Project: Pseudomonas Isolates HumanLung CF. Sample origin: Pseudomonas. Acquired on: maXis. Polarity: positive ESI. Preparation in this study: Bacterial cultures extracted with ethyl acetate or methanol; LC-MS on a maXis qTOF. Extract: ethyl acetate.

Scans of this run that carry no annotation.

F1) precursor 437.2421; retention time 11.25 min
    m/z (Th)    INTENSITY
=========================
     57.9841            5
    100.1166            5
    122.1004            5
    128.1605            5
    136.1143            7
    141.1606            4
    150.0302            5
    153.1609            5
    201.0540            6
    226.9497            4
    252.8799            5
    299.0812            6
    303.1448            5
    315.9246            4
    325.1432            6
    332.7646            4
    359.0820            4
    372.2841            5
    395.9711            4
    400.1233            4
    417.2493            4
    419.4387            4
    426.1563            5
    432.3520            4
    434.1950            5
    434.2531            6
    435.2131            7
    435.2795            5
    437.2370          100

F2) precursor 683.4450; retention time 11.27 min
    m/z (Th)    INTENSITY
=========================
     90.9744           37
    146.0094           45
    156.9888           34
    157.1185           32
    227.9547           34
    242.9182           60
    265.9612           42
    269.9987           37
    281.9267           33
    303.1480           46
    311.3015           48
    362.9174           44
    375.9320           41
    415.9981           39
    431.8016           39
    433.2085           35
    475.7968           34
    479.3013           43
    481.2416           35
    494.2701           36
    526.9288           39
    543.9538           44
    547.4687          100
    548.9677           34
    562.5984           34
    613.3436           90
    615.5898           37
    619.2383           35
    622.6594           35
    634.8726           33
    637.8740           48
    639.3372           33
    671.6565           43
    673.8808           41
    679.4770           37
    681.4036           92

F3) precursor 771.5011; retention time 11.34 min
    m/z (Th)    INTENSITY
=========================
    122.0953           18
    134.9865           18
    158.9646           19
    190.9219           21
    195.0015          100
    196.0000           29
    206.8910           19
    216.9204           16
    223.8228           17
    226.9525           83
    227.9705           19
    266.2497           17
    304.9914           19
    355.0675           18
    355.2400           16
    362.9281           37
    364.3503           24
    371.1035           16
    386.8752           18
    414.2928           17
    430.9196           95
    498.9041           59
    498.9717           18
    500.9470           17
    533.0042           17
    566.8878           50
    577.5041           18
    597.4831           18
    605.6848           23
    617.4988           21
    634.8744           34
    701.3865           31
    702.8549           33
    708.4403           32
    767.4726           20
    769.5040           43

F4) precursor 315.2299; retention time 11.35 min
    m/z (Th)    INTENSITY
=========================
    145.0593            7
    175.0633            9
    176.0663            7
    187.0624            7
    188.0707            8
    189.0734            7
    209.9155            8
    224.2338            7
    245.0386            9
    257.1827            8
    273.1440            7
    275.3187            9
    277.7969           14
    283.2019            7
    289.2474            9
    294.9568           11
    296.2944            9
    313.2062           17
    315.2253          100

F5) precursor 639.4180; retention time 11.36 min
    m/z (Th)    INTENSITY
=========================
    104.8886            6
    117.0877            5
    128.9525            5
    135.0026            5
    136.1215            5
    156.1353            6
    191.1389            5
    219.2090            6
    226.9541            8
    247.8276            7
    253.1810            6
    255.2302            5
    268.1717            5
    283.2603           11
    299.1952            5
    309.2809           13
    310.2796           10
    339.2167            5
    348.1688            5
    362.9392            6
    378.9015            5
    399.2528            6
    456.3111            6
    475.2860            5
    501.7931            6
    558.2758            5
    569.3018           14
    573.4637            6
    575.0657            5
    593.7614            6
    636.4241            7
    636.5999            8
    636.6852            5
    637.3827            6
    637.5945           16
    639.4092          100

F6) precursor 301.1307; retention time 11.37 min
    m/z (Th)    INTENSITY
=========================
     63.9178           44
    120.0427           44
    136.8677           49
    146.0723           53
    172.1335           63
    177.1109           49
    184.8897           57
    192.0340           56
    200.8061           46
    217.1576           51
    238.8581           49
    277.1570           48
    283.1772          100
    284.1836           62
    299.1075           41
    299.1780           85
    299.2193           46

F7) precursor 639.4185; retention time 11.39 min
    m/z (Th)    INTENSITY
=========================
    125.8914           28
    129.9872           29
    131.0829           28
    135.0049           28
    136.0078           33
    226.9530           26
    272.1517           30
    283.2607           55
    284.1635           28
    284.2607           30
    289.1930           30
    299.1780           27
    309.2817           26
    310.2829           41
    311.2988           26
    333.0483           28
    336.9340           30
    365.1404           32
    371.1646           52
    413.3292           26
    415.2325           26
    440.7877           27
    476.9488           30
    484.0929           32
    507.3484           32
    513.2670           33
    514.2510           27
    525.2781           27
    569.3121           92
    570.3163           30
    571.0554           28
    636.3188           34
    636.3967           33
    636.5880           56
    637.3458           32
    637.5987          100

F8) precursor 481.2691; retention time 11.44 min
    m/z (Th)    INTENSITY
=========================
    116.0523            6
    127.9132           10
    142.1292            7
    163.0777            7
    164.0446            6
    173.0799            7
    193.1552            6
    194.8374            6
    218.7910            6
    226.9545            9
    232.1229           10
    252.1154            6
    261.1642            7
    295.8972            6
    329.1205            6
    355.7276            9
    391.2038            7
    413.2122            8
    414.2563            7
    417.1568            6
    421.3571            7
    422.7837            6
    429.8083            6
    433.4004            6
    439.2772            6
    441.2977           45
    442.2944            4
    476.3540            7
    478.2754            6
    478.3232            6
    478.7933            8
    479.2459           16
    479.3690            8
    481.2625          100

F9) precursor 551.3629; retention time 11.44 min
    m/z (Th)    INTENSITY
=========================
    205.2316           26
    223.0644           38
    229.0683           28
    243.1144           30
    243.8627           28
    270.2776           30
    271.1517           27
    288.1960           31
    311.2850           32
    312.3038           27
    313.1905           31
    314.1843           32
    348.2731           28
    365.3955           31
    411.9835           35
    412.0239           26
    418.9264           24
    430.9022           31
    441.2936           30
    466.2450           26
    472.8517           30
    481.2620          100
    482.2664           26
    482.3000           37
    485.9248           41
    509.2912           26
    532.6459           26
    540.8510           26
    548.3622           35
    548.4661           31
    548.6293           31
    549.2213           34
    549.3456           38
    549.4144           33
    549.4825           71
    549.8090           26

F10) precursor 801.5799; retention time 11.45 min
    m/z (Th)    INTENSITY
=========================
    125.1069            7
    129.9827            8
    135.0027            8
    151.1586            8
    158.9616           15
    197.9687            8
    224.0550            8
    226.9488           22
    252.0143            8
    261.1320            8
    329.2036           10
    364.9316            9
    369.1857            7
    385.2410            7
    407.8585            9
    425.3280           11
    430.9124           20
    435.1833            8
    441.2853            7
    458.8268            9
    459.9014            7
    478.2323            8
    597.0049            8
    597.8997           11
    662.0046            8
    669.5133            8
    699.9660            8
    722.7950            9
    732.8649            7
    733.4656            7
    757.6213            8
    791.4971            8
    798.5434           11
    798.6423            8
    799.4892           24
    801.5718          100

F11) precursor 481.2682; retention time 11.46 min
    m/z (Th)    INTENSITY
=========================
    105.9570           23
    141.1652           18
    149.0158           21
    168.0337           27
    226.9530           22
    275.1764           24
    313.9724           18
    365.1973           20
    373.2142           20
    375.2041           19
    381.1821           24
    393.1498           21
    397.1405           21
    398.2912           21
    420.4178           19
    439.2516           27
    439.3351           31
    439.3893           19
    441.2976          100
    442.2927           29
    443.2957           23
    465.3058           18
    478.7885           27
    479.2213           19
    479.3067           28
    479.4223           20

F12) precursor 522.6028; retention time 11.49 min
    m/z (Th)    INTENSITY
=========================
    107.0843           58
    120.0492           71
    133.0629           60
    156.0780           69
    177.1130           48
    214.1916           60
    216.9279           62
    218.1525           64
    218.9231           52
    227.2017           55
    260.1647           52
    265.9572           67
    283.2655           82
    288.1921           56
    385.1779           48
    386.8471           48
    441.1884           70
    453.1625           48
    455.3095           62
    460.4214           78
    489.2851           58
    503.2913           56
    519.5480           60
    520.4109           62
    522.5977          100

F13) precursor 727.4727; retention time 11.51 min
    m/z (Th)    INTENSITY
=========================
     74.9718           14
    120.9623           17
    149.1350           19
    158.9614           17
    159.9724           15
    219.0913           15
    226.9484           40
    227.9494           18
    265.9835           16
    302.2074           18
    309.9874           16
    320.8682           15
    326.8755           17
    410.2191           14
    435.3742           21
    441.3037           15
    466.0403           15
    498.9049           18
    554.3716           17
    570.2903           16
    610.9207           19
    638.0770           15
    651.5718           16
    657.3644           22
    679.4463           16
    682.7959           15
    685.4274          100
    686.4427           53
    707.4554           19
    723.5128           16
    724.5080           17
    724.9494           27
    725.3807           18
    725.4381           21
    725.6098           23
    725.8244           22

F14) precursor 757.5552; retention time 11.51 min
    m/z (Th)    INTENSITY
=========================
     75.0545            7
    125.0023            9
    158.9674            8
    176.9915            7
    184.0728           29
    185.0811            7
    197.9798            7
    200.9529            7
    226.9474           28
    239.2449            7
    264.2050            7
    283.0746            9
    288.7737           10
    301.2121            7
    306.2887           12
    309.2067            7
    314.9605            7
    332.9287            8
    348.2952            8
    354.8949            8
    359.2600            8
    362.9236            8
    403.2865           10
    435.2021            7
    447.1771            9
    482.9473            7
    535.1973            7
    556.8572            8
    573.4640            8
    624.8450           11
    686.4434            9
    689.4147            7
    689.4504            9
    749.4722            9
    755.4526           30
    757.5441          100

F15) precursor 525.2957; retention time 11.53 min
    m/z (Th)    INTENSITY
=========================
    137.1029           25
    179.0701           24
    189.0788           23
    260.1697           23
    268.1295           25
    270.2800           21
    283.2678           27
    285.0867           22
    288.1981           19
    289.1999           20
    384.2886           31
    386.2217           27
    425.2910           30
    450.2538           22
    455.3148           33
    456.3283           30
    457.3295           16
    464.5425           24
    467.7213           23
    490.3029           32
    518.3381           24
    520.3967           24
    522.1865           22
    522.3947           16
    522.5165           22
    522.5995          100
    523.2449           22
    523.2798           24
    523.3147           50
    523.4650           30
    523.5970           53

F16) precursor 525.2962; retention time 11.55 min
    m/z (Th)    INTENSITY
=========================
    108.0791           25
    141.0613           28
    173.0772           25
    184.8889           27
    188.1033           30
    219.1736           23
    226.9483           35
    241.7666           22
    288.1916           38
    289.2167           25
    298.1774           29
    301.1222           25
    315.3348           22
    323.1664           23
    343.1934           24
    355.2397           25
    393.2052           23
    397.3032           29
    455.2492           28
    455.3147           34
    456.3961           25
    456.8383           28
    459.4276           23
    463.9721           22
    465.9456           23
    469.3146           23
    484.3468           22
    487.2939           25
    491.3297           26
    522.2546           24
    522.2966           23
    522.4528           26
    522.5961          100
    523.5976           58
    523.6469           30
    523.7880           31

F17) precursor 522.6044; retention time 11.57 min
    m/z (Th)    INTENSITY
=========================
    133.0826           64
    134.9980           68
    184.8947           42
    226.9501           55
    240.1514           60
    267.2016           52
    270.3265           53
    270.9746           59
    290.1480           48
    348.9601           66
    355.1722           53
    387.1528           49
    388.8537           64
    396.4867           52
    405.9438           59
    421.2057           55
    437.0445           53
    437.2400           59
    452.8834           48
    455.3199           41
    456.6810           60
    477.0140           60
    485.7798           62
    485.8105           67
    500.7774           78
    503.3007          100
    519.4075           49
    519.4542           52
    519.8339           73
    520.0062           68
    520.3602           53

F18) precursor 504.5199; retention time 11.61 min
    m/z (Th)    INTENSITY
=========================
    141.0470            6
    176.2219            7
    183.0618            7
    187.0513            6
    231.0859            8
    242.1255            6
    253.8715            6
    275.1434            6
    291.6954            7
    300.1147            7
    366.9789            7
    421.0667            6
    421.2124            6
    434.1209            6
    435.0625            7
    435.3447            7
    436.2627            6
    437.2293           18
    438.2362           17
    447.8965            6
    457.2707            7
    457.3656            7
    458.2809            6
    459.2163            6
    463.2384            7
    468.2891            7
    474.8522            6
    479.2500            8
    484.2766            7
    495.2448            6
    496.3214            6
    496.4499            8
    501.2956           11
    502.3395            8
    502.4929            7
    504.5146          100

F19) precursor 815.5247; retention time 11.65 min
    m/z (Th)    INTENSITY
=========================
     98.0588           12
    135.0033           16
    135.1154            8
    158.9621            8
    159.9671            9
    168.0618           10
    205.1969            8
    226.9536           15
    228.9504            9
    239.9660            8
    287.1357            9
    309.1116            9
    310.9088            9
    322.6546            9
    329.2389           11
    362.9171            9
    378.1926            9
    404.9175            9
    411.1273            8
    440.9374            8
    474.9297           10
    478.9272            8
    543.9265           10
    575.4979           17
    610.9227           14
    676.9323            9
    683.4342            8
    683.5330            8
    691.4209            8
    696.8044            9
    712.1293           11
    714.6430            8
    746.4778            9
    811.4633            8
    812.9319           11
    815.5129          100

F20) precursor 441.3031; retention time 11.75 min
    m/z (Th)    INTENSITY
=========================
    133.0837           10
    191.0206            6
    200.9499            7
    217.8060            6
    226.9470            9
    273.1339           11
    275.8865            7
    315.1545            6
    315.7836            7
    330.1497            9
    341.2057            8
    357.0645            7
    358.3062            7
    371.1530            7
    371.1798            7
    376.2492            6
    378.1626            7
    384.2260            7
    396.4207            7
    397.4300            6
    399.2349            8
    438.2416            6
    438.3556            8
    439.2375           26
    439.3341           16
    441.2966          100

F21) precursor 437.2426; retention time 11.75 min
    m/z (Th)    INTENSITY
=========================
    152.0845           59
    167.0293           61
    200.2211           89
    227.1988           75
    231.1688           64
    232.1863           62
    278.3374           59
    295.9004           90
    300.1733           82
    301.1359           64
    367.0819           64
    371.7588           69
    372.8376           69
    374.2604           59
    395.4255           77
    433.3585           72
    434.2578          100

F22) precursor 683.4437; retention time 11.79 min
    m/z (Th)    INTENSITY
=========================
    191.1854           52
    267.1720           64
    288.1987           56
    301.1252           68
    323.2088           49
    337.0978           49
    362.9210           80
    392.8693           52
    410.8526           62
    430.9117          100
    447.9380           47
    469.9951           59
    477.3044           51
    494.2264           49
    517.4496           47
    547.4659           62
    551.3250           49
    613.3447           74
    613.9230           54
    617.8386           55
    636.6441           48
    637.4175           47
    662.4332           48
    662.7302           54
    663.4899           51
    666.1921           48
    679.5190           66
    680.3635           48
    681.2097           47
    681.3906           55
    681.4388           73
    681.4882           89

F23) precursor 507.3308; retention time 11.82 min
    m/z (Th)    INTENSITY
=========================
     88.0736            7
    152.1090            6
    165.0129            7
    226.9538            6
    238.2525            5
    244.9354            8
    245.1130           10
    256.0094            9
    283.1713            7
    287.1426            6
    346.0704            6
    375.2001            5
    409.6923            7
    418.7019            6
    423.1595            6
    435.2491            5
    437.2386           14
    438.0805            6
    439.1523            6
    439.2524            7
    441.2946            5
    442.3343            9
    443.3392            6
    458.2765            5
    459.2439            8
    469.3289            6
    487.7372            7
    492.1677            5
    504.5118          100
    504.8370            7
    505.2484            6
    505.2819            6
    505.3323            8
    505.4094            7
    505.5134           78
    507.3246           56

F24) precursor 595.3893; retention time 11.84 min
    m/z (Th)    INTENSITY
=========================
    111.0424           46
    158.9649           54
    175.1036           50
    184.1130           51
    214.1071           41
    226.9496           44
    227.1176           47
    227.9520           51
    238.1050           40
    272.9626           49
    311.3194           44
    317.0964           39
    323.2196           41
    326.3536           39
    327.8866           53
    333.9708           45
    335.1317           40
    338.1361           57
    361.6505           43
    361.8435           39
    446.1040           39
    463.1490           52
    482.9154           45
    496.2722           41
    506.8460           43
    509.2968           47
    525.2878          100
    526.2962           67
    550.5826           47
    561.3492           44
    563.3734           40
    590.8262           44
    592.5007           71
    593.3514           62
    593.4746           42
    593.5118           41

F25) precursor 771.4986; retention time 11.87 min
    m/z (Th)    INTENSITY
=========================
     99.1217            9
    123.1161           12
    158.9630           32
    164.0876           10
    195.0020           61
    198.9914           10
    215.9071           10
    217.0986           10
    226.8927            9
    226.9499          100
    248.2439            9
    255.9360            9
    274.9418           10
    294.9343           17
    294.9800            9
    327.1015            9
    362.9236           38
    402.9341            9
    406.9499            9
    416.0999            9
    430.9195           34
    469.9304            9
    498.9039           27
    518.8173           11
    521.8582            9
    560.2182           10
    566.8869           30
    576.5223            9
    632.9495            9
    634.8828           18
    635.8757           16
    725.5025           10
    767.5289           11
    768.2812           10
    768.6618            9
    769.4968           69

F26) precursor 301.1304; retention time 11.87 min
    m/z (Th)    INTENSITY
=========================
     99.9434           63
    134.0562           73
    157.0438           60
    177.1155           63
    214.0837           61
    232.9780           56
    299.1106           74
    299.2189          100

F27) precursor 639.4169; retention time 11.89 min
    m/z (Th)    INTENSITY
=========================
     61.9668           54
     96.9038           52
    122.0962           59
    130.9894           46
    147.8934           49
    154.1723           56
    158.9596           47
    159.9672           51
    174.9642           56
    179.9737           78
    184.1159           68
    200.0961           48
    213.1098           51
    226.9492          100
    235.2737           71
    261.1284           56
    272.2599           47
    283.2250           46
    284.2706           46
    310.3073           59
    371.3484           45
    391.3725           51
    407.2434           53
    430.9231           49
    444.5341           47
    447.9174           46
    477.2180           48
    487.2057           54
    494.5498           49
    519.2712           53
    569.3115           75
    570.3109           69
    608.6354           46
    636.4047           67
    637.1268           60
    637.8301           62

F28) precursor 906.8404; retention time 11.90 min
    m/z (Th)    INTENSITY
=========================
    128.9548            9
    158.9708           12
    164.0419           10
    181.1340           11
    200.1440            9
    226.9498          100
    227.9598            9
    228.9717           10
    243.1234           10
    247.2546           11
    256.9608            9
    294.9429            9
    296.9897            9
    362.9236           16
    362.9748           14
    385.2289           10
    425.1306            9
    430.9081           22
    472.9420           16
    498.8945           18
    499.8931           10
    634.8723           23
    634.9490           11
    702.8593           16
    735.4625           11
    770.8494           14
    775.7175           11
    838.8251           16
    857.5797            9
    902.6070           17
    903.5594           18
    903.6107           16
    903.7417           11
    904.5686           20
    904.7518           16
    904.8320           10

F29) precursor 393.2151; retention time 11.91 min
    m/z (Th)    INTENSITY
=========================
     90.9748           33
    226.1448           30
    226.9481           30
    229.0655           36
    254.9828           33
    268.2959           31
    291.2306           32
    306.1811           27
    317.2319           30
    317.3382           34
    344.7068           30
    347.1491           31
    347.2159           30
    371.8746           38
    391.1451           30
    391.1917          100

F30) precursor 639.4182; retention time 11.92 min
    m/z (Th)    INTENSITY
=========================
    111.0029            7
    122.1030            6
    158.9662            7
    159.0579            6
    189.0884           12
    226.9594            6
    265.9643            9
    283.2724            6
    284.2683            6
    305.2348            7
    309.2953            8
    333.1578            8
    363.9253            6
    371.1574            7
    375.1932            6
    400.7616            6
    415.2247            5
    420.8919            5
    430.9355            8
    431.9170            6
    432.9226            6
    499.2788            6
    565.3223            5
    569.1939            7
    569.3200           12
    570.3239            7
    593.5797            6
    624.1522            6
    636.5155            5
    636.5922            8
    637.2017            7
    637.3709            5
    637.4194            8
    637.4545            6
    637.5940            9
    639.4099          100

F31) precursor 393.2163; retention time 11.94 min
    m/z (Th)    INTENSITY
=========================
     99.1160           36
    155.1797           37
    158.9637           36
    189.1254           43
    204.1016           45
    226.0939           47
    229.0564           52
    251.0961           36
    257.9332           49
    278.1520           49
    309.0425           46
    338.9424           36
    359.8941           41
    362.1964           42
    378.7238           40
    385.7021           36
    387.7759           37
    390.1564           56
    391.1292           39
    391.2026          100
    391.2590           36

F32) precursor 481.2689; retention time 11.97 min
    m/z (Th)    INTENSITY
=========================
    133.0791           32
    149.0231           32
    170.1578           36
    208.8759           34
    233.2851           29
    254.1379           36
    291.1452           37
    293.1516           27
    300.1492           27
    346.0743           26
    390.2280           25
    396.4588           29
    433.7231           37
    435.3240           35
    439.2850           38
    441.3005          100
    442.3052           25
    455.2715           38
    478.2267           20
    478.4011           30
    479.2589           26
    479.4079           27

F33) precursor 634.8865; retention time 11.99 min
    m/z (Th)    INTENSITY
=========================
     81.0189           16
    135.0835           15
    158.8244           16
    158.9644           89
    161.1169           16
    189.0240           16
    221.1487           20
    226.9501           97
    227.9583           14
    228.9530           19
    242.1102           16
    247.1233           16
    247.2047           19
    297.0722           14
    309.2761           45
    309.6896           18
    312.3036           14
    318.3132           14
    329.7234           29
    348.2617           14
    348.9675           14
    362.9239          100
    391.1996           20
    413.2402           14
    430.9105           49
    491.2725           14
    498.8948           60
    503.0285           21
    547.2643           14
    553.3013           24
    569.3104           23
    570.3109           15
    598.3957           16
    612.3770           17
    614.6489           16
    633.3640           25

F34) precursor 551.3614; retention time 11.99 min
    m/z (Th)    INTENSITY
=========================
    102.0873           22
    155.0606           28
    188.0787           25
    213.8484           27
    215.0955           29
    226.2552           21
    226.9517           24
    271.1515           20
    271.2838           21
    283.2628           22
    288.1654           25
    288.1975           22
    291.6887           22
    298.3055           24
    299.3571           26
    311.2910           28
    316.3178           25
    321.1345           28
    337.9573           22
    347.1301           24
    419.9612           26
    450.7646           25
    456.4684           22
    467.2264           22
    479.5683           36
    481.2167           26
    481.2602          100
    482.2666           21
    482.3565           27
    498.1584           21
    503.2338           21
    512.2632           24
    524.8222           21
    526.1768           21
    549.4167           21
    549.4858           54

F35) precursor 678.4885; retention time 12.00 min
    m/z (Th)    INTENSITY
=========================
     90.9746           48
    116.0758           42
    135.0049           81
    137.0027           52
    227.9583           41
    270.7192           40
    270.9748           58
    291.2246           57
    294.9464           54
    299.2710           55
    323.2881           48
    336.9303           44
    337.1349           48
    384.2495           46
    393.2210           41
    395.3069           43
    405.9638           42
    474.3626           40
    474.9348           62
    496.2817           55
    511.2325           44
    517.7357           40
    539.9117           41
    541.0218           42
    579.4830           42
    611.4271           41
    613.3675           45
    637.0267           45
    661.4484           66
    667.6216           43
    675.3347           42
    676.4415           46
    676.5865           40
    678.4797          100

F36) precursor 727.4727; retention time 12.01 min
    m/z (Th)    INTENSITY
=========================
    107.0884           13
    119.0839           16
    133.0864           13
    158.9636           13
    216.9170           19
    226.9480           15
    265.9701           15
    273.1402           16
    294.1776           13
    347.9642           14
    352.9180           14
    353.1759           15
    362.9276           14
    391.9038           13
    420.8948           15
    441.2760           13
    501.3023           14
    524.8207           15
    568.8885           13
    570.3559           14
    581.9370           15
    583.5557           16
    592.8350           26
    619.2737           14
    657.3569           15
    681.5267           13
    685.0321           15
    685.4296          100
    686.4382           69
    704.8212           16
    723.5096           18
    724.4843           13
    725.2402           17
    725.4457           15
    725.4855           28
    725.8404           17

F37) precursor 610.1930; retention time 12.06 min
    m/z (Th)    INTENSITY
=========================
     74.0907           10
    147.0662           10
    200.9514           17
    221.0832           28
    222.0809            9
    226.9493            9
    239.0960           20
    243.9437            9
    265.9702            9
    266.9959           28
    268.9613            9
    269.0168           10
    270.9771            9
    281.0572           18
    283.2673           23
    285.0072           16
    299.0627           20
    301.0581           20
    308.9587           13
    316.1839           10
    355.0707          100
    356.0715           35
    357.0639           19
    358.0759           15
    359.0267            9
    386.2106            9
    406.9548            9
    408.9526            9
    418.0518           10
    420.0003           10
    474.9539           14
    577.1199           11
    606.5218           11
    607.5263           11
    608.2947           14
    608.3892           23

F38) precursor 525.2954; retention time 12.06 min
    m/z (Th)    INTENSITY
=========================
    111.9841           11
    158.9601            8
    184.8865            7
    232.1383            7
    252.8808            6
    256.8959            6
    256.9629            8
    270.3106            8
    271.2863            6
    288.2035           10
    305.2523            9
    320.1944            9
    360.4041           10
    374.9814            7
    397.2484            9
    419.7418            8
    430.3040            6
    433.2103            7
    455.2897            7
    456.2629            9
    456.3134           11
    480.4148            7
    487.2289            7
    495.9413            8
    507.2552            8
    522.2964            7
    522.3964            6
    522.5988           51
    522.6557           10
    522.9213            9
    523.1607            7
    523.2840           13
    523.3679           10
    523.4366            8
    523.6048           13
    525.2883          100

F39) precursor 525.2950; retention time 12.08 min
    m/z (Th)    INTENSITY
=========================
    103.0404            6
    125.8333            5
    158.0204            7
    173.0771            5
    185.1107            4
    188.1004            6
    204.1041            5
    226.9499            4
    239.0886            5
    239.7536            5
    260.1660            8
    261.1780            6
    265.1305            4
    265.9659            6
    271.3119            4
    281.0526            7
    283.2551            5
    283.3187            5
    345.1162            7
    348.0350            5
    355.7234            6
    411.5066            5
    419.9364            5
    433.7313            4
    442.1043            5
    455.2610            6
    511.3761            5
    522.3048           10
    522.5180            5
    522.6013           34
    523.2396            7
    523.2737            9
    523.3457            6
    523.3994            5
    523.5967           21
    525.2881          100

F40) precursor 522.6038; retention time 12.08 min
    m/z (Th)    INTENSITY
=========================
    135.0025           18
    150.1669           17
    158.9622           24
    181.0563           29
    186.8282           16
    187.0619           22
    240.2314           23
    260.1680           22
    288.1922           15
    298.3422           17
    301.1289           15
    306.8632           19
    307.1595           17
    335.2668           16
    355.2320           20
    418.0670           17
    431.0668           17
    435.2081           20
    455.2107           25
    455.3179           31
    477.3484           15
    480.4267           17
    485.2881           20
    485.7882           17
    491.2545           16
    501.8820           18
    503.3138           21
    511.9702           17
    512.3169           20
    519.3633           18
    520.2601           21
    520.5142           23
    520.8865           19
    522.5964          100
